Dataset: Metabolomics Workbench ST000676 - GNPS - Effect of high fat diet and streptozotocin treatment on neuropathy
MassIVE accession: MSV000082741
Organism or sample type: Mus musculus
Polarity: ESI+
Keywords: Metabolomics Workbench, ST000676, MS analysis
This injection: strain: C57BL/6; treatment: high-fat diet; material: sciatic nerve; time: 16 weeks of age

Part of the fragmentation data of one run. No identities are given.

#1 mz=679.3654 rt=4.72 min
59.0629 23
335.1749 1
509.1861 2
565.2465 2
621.3079 11
677.2042 3
679.3619 100

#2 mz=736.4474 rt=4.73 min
115.0913 1
115.1191 1
116.1038 1
116.1434 35
184.0699 2
547.4594 1
547.4869 1
621.3119 6
622.3123 4
623.3157 8
623.3482 1
736.4393 100

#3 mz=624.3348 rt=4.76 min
223.0516 10
224.0557 12
280.1176 11
281.1237 10
336.1818 13
337.1833 11
454.1306 10
455.1304 25
456.1327 24
510.1900 19
511.1892 74
512.1914 100
567.2557 28
568.2554 83

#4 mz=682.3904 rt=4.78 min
223.0520 3
272.2093 3
279.1149 3
280.1164 2
335.1782 4
336.1806 5
453.1232 4
454.1273 6
509.1866 13
510.1906 24
565.2499 7
566.2531 23
621.3139 18
622.3159 100

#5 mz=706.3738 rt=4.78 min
86.0717 11
184.0738 28
355.0785 7
357.0699 8
359.0625 7
372.1001 7
373.1024 14
431.0840 13
432.0932 9
446.1176 13
447.1168 16
449.1185 9
646.2934 14
706.3815 100

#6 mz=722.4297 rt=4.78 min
102.1280 28
509.1839 6
565.2470 5
621.3107 81
722.4266 100

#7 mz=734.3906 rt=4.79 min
114.0902 5
184.0729 21
453.1313 2
509.1956 4
565.2466 3
621.3099 99
734.3973 100

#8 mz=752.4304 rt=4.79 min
86.0973 2
115.0863 3
132.1144 9
132.1379 100
184.0740 3
611.4605 5
621.3172 6
711.2093 2

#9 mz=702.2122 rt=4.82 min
223.0625 10
266.9989 6
281.0515 11
297.0826 8
315.0921 3
341.0199 15
355.0703 38
371.1018 41
429.0885 28
445.1212 29
643.2932 24
644.2969 60
667.1796 12
702.2159 100

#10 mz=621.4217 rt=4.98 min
215.1446 5
223.0516 16
271.2060 11
279.1154 16
321.0304 4
335.1775 16
377.0941 5
397.0596 7
433.1579 6
453.1232 26
509.1867 100
535.2425 5
565.2497 95
621.4270 19

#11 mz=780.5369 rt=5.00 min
184.0718 2
264.2701 9
502.4764 3
502.5038 5
520.5059 15
538.5082 2
595.4733 2
597.4933 2
682.5624 64
700.5746 16
720.2864 10
721.4641 3
762.4954 2
780.5317 100

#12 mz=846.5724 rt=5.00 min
59.0635 1
184.0735 1
219.1715 1
413.2624 2
414.2694 2
455.1972 1
455.3211 2
456.3243 2
573.4825 1
575.5124 1
661.6086 20
759.4252 1
787.5175 1
846.5786 100
